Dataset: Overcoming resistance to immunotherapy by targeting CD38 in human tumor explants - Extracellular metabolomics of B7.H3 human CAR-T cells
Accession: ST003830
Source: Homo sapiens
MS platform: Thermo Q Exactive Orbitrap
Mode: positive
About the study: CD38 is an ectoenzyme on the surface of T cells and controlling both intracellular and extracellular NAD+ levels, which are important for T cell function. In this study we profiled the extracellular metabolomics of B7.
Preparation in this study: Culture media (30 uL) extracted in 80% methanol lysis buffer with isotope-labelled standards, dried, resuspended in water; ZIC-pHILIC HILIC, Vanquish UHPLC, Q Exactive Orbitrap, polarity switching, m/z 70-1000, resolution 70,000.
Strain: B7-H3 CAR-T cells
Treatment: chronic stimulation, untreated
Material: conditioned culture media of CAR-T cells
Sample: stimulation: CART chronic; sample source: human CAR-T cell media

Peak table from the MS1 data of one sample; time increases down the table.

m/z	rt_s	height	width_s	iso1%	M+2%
348.090	580	2.4e5	10	-	-
197.092	580	2.3e5	53	-	-
128.107	581	4.2e5	146	-	-
178.071	581	4.1e5	18	-	-
222.043	581	3.8e5	13	-	-
150.014	582	9.3e5	8	-	-
247.165	582	4.3e5	10	-	-
175.119	583	1.8e6	17	7	-
156.070	583	6.7e5	8	-	-
156.082	583	5.0e5	10	-	-
212.104	583	3.9e5	8	-	-
279.159	583	3.5e5	51	-	-
343.190	583	3.1e5	21	-	-
117.066	583	3.0e5	14	-	-
205.118	583	2.8e5	17	-	-
180.062	583	2.6e5	9	-	-
156.066	583	2.6e5	22	-	-
305.146	585	2.1e6	12	12	-
234.077	585	1.2e6	55	-	-
150.076	585	1.2e6	9	-	-
194.085	585	1.2e6	33	-	-
384.115	585	1.1e6	10	16	-
337.172	585	5.9e5	10	-	-
311.095	585	5.8e5	20	-	-
156.084	585	5.5e5	14	-	-
115.075	585	3.8e5	24	-	-
184.028	585	3.5e5	8	-	-
399.145	585	2.7e5	9	-	-
107.047	585	2.6e5	10	-	-
110.057	586	2.3e6	9	-	-
495.126	586	7.5e5	9	-	-
315.154	586	6.9e5	12	-	-
273.065	586	4.4e5	6	-	-
79.043	586	4.2e5	8	-	-
238.045	586	4.0e5	12	-	-
235.129	586	3.7e5	9	-	-
164.085	586	3.0e5	17	-	-
213.094	586	2.7e5	35	-	-
216.063	587	1.4e6	10	-	-
72.081	587	3.9e5	17	-	-
252.108	587	3.9e5	9	-	-
187.144	587	3.2e5	59	-	-
152.082	587	2.8e5	14	-	-
466.106	587	2.6e5	10	-	-
246.156	587	2.3e5	7	-	-
224.067	588	7.3e5	9	-	-
302.123	588	2.5e5	13	-	-
118.065	589	7.0e5	52	-	-
243.074	589	5.8e5	10	-	-
70.065	589	5.3e5	6	-	-
263.146	589	4.4e5	58	-	-
158.093	589	3.6e5	15	-	-
148.052	590	1.7e6	10	-	-
148.108	590	1.2e6	5	-	-
317.083	590	8.4e5	13	22	-
148.047	590	4.9e5	7	-	-
172.080	590	4.1e5	13	-	-
207.999	590	3.1e5	10	-	-
170.043	591	1.0e6	13	-	-
212.005	591	5.9e5	14	-	-
339.065	591	5.8e5	10	-	-
215.114	591	4.8e5	12	-	-
300.130	591	4.4e5	13	-	-
130.090	591	3.7e5	14	-	-
184.082	591	3.6e5	10	-	-
132.057	591	2.5e5	17	-	-
131.034	593	1.3e6	13	-	-
130.055	593	1.2e6	14	-	-
131.047	593	6.5e5	13	-	-
85.029	593	6.3e5	12	-	-
206.055	593	6.2e5	12	-	-
361.059	593	6.1e5	12	-	-
159.083	593	4.8e5	8	-	-
153.071	593	4.2e5	12	-	-
172.061	593	3.2e5	15	-	-
117.074	593	3.2e5	14	-	-
950.708	593	2.8e5	14	-	-
125.000	593	2.8e5	12	-	-
383.042	593	2.6e5	13	-	-
245.113	593	2.5e5	18	-	-
262.051	594	2.3e6	14	-	-
214.059	594	1.7e6	12	-	-
164.092	594	1.4e6	14	-	-
130.046	594	9.9e5	12	-	-
130.045	594	9.8e5	13	-	-
299.037	594	9.4e5	10	-	-
226.038	594	7.1e5	14	-	-
107.066	594	5.7e5	10	-	-
141.066	594	5.4e5	15	-	-
249.108	594	5.2e5	10	-	-
133.097	594	4.9e5	10	-	-
89.055	594	4.4e5	10	-	-
214.099	594	3.9e5	24	-	-
291.008	594	2.9e5	10	-	-
130.058	594	2.6e5	7	-	-
115.087	595	1.6e6	14	-	-
269.026	595	1.1e6	13	-	-
148.069	595	1.0e6	15	-	-
148.012	595	9.7e5	14	-	-
177.100	595	9.2e5	14	-	-
70.065	595	8.8e5	7	-	-
160.074	595	5.8e5	13	-	-
80.050	595	3.0e5	13	-	-
173.104	595	2.8e5	25	-	-
321.019	595	2.8e5	10	-	-
409.193	596	1.6e6	15	26	-
114.055	596	1.1e6	14	-	-
125.071	596	7.9e5	157	-	-
155.107	596	4.3e5	123	-	-
95.060	596	3.5e5	13	-	-
583.276	596	2.4e5	32	-	-
302.135	596	2.3e5	16	-	-
319.161	597	1.7e6	16	17	-
200.103	597	9.0e5	12	-	-
332.193	597	7.3e5	10	-	-
109.101	597	5.1e5	138	-	-
249.145	597	3.7e5	17	-	-
130.098	597	3.7e5	13	-	-
387.191	597	3.1e5	9	-	-
804.067	597	2.5e5	8	-	-
186.087	597	2.3e5	44	-	-
204.087	597	2.3e5	9	-	-
285.119	598	1.4e6	10	14	-
123.040	598	1.3e6	75	-	-
211.108	598	2.5e5	31	-	-
241.130	600	1.7e6	14	-	-
273.003	600	7.2e5	13	-	-
321.140	600	5.5e5	25	-	-
249.054	600	2.4e5	9	-	-
259.140	601	1.8e6	15	11	-
271.140	601	6.5e5	14	-	-
218.114	601	6.2e5	8	-	-
280.102	601	3.7e5	42	-	-
173.137	601	3.0e5	110	-	-
950.820	602	2.3e5	12	-	-
177.062	603	1.9e6	9	-	-
178.009	603	1.7e6	12	-	-
202.071	603	1.1e6	13	-	-
148.080	603	1.1e6	36	-	-
157.061	603	7.3e5	10	-	-
356.155	603	7.2e5	18	-	-
327.076	603	3.9e5	10	-	-
289.052	603	3.8e5	7	-	-
392.288	603	3.4e5	267	-	-
311.034	603	2.8e5	7	-	-
221.026	603	2.7e5	9	-	-
212.085	603	2.4e5	13	-	-
238.092	604	1.8e6	14	14	-
74.024	604	1.8e6	9	-	-
215.018	604	1.3e6	9	-	-
92.047	604	4.1e5	8	-	-
218.150	604	4.0e5	9	-	-
212.022	604	2.7e5	9	-	-
83.022	604	2.7e5	8	-	-
237.196	604	2.4e5	108	-	-
260.074	605	7.6e5	16	-	-
201.087	605	5.3e5	12	-	-
250.051	605	4.0e5	22	-	-
178.071	605	3.0e5	17	-	-
156.070	605	2.4e5	16	-	-
219.098	606	4.9e5	13	-	-
191.139	606	2.6e5	14	-	-
307.685	608	2.8e5	15	59	-
381.080	608	2.6e5	23	-	-
173.021	608	2.3e5	8	-	-
172.116	609	3.9e5	52	-	-
235.129	609	3.0e5	13	-	-
309.092	609	2.9e5	10	-	-
271.104	610	6.5e5	12	-	-
301.053	610	3.7e5	14	-	-
172.133	611	2.2e6	144	-	-
287.110	611	6.7e5	13	-	-
290.124	611	3.9e5	43	-	-
370.004	611	3.6e5	16	-	-
156.084	611	2.7e5	17	-	-
375.086	611	2.3e5	10	-	-
292.103	612	2.6e6	14	12	-
335.156	612	1.0e6	14	-	-
292.027	612	7.7e5	16	-	-
273.119	612	6.3e5	14	-	-
250.092	612	5.4e5	30	-	-
299.135	612	3.0e5	12	-	-
407.189	612	2.9e5	77	-	-
332.095	612	2.7e5	12	-	-
226.009	612	2.5e5	13	-	-
855.626	612	2.3e5	13	-	-
270.045	613	2.6e6	20	-	-
172.072	613	1.8e6	12	-	-
365.106	613	1.5e6	28	-	-
210.035	613	1.3e6	15	-	-
164.067	613	6.7e5	72	-	-
74.097	613	6.6e5	109	-	-
148.072	613	5.4e5	12	-	-
273.131	613	4.1e5	13	-	-
314.009	613	3.6e5	15	-	-
465.076	613	2.7e5	10	-	-
274.092	613	2.6e5	16	-	-
298.101	615	1.9e6	9	11	-
130.159	615	1.6e6	97	-	-
314.075	615	6.3e5	9	-	-
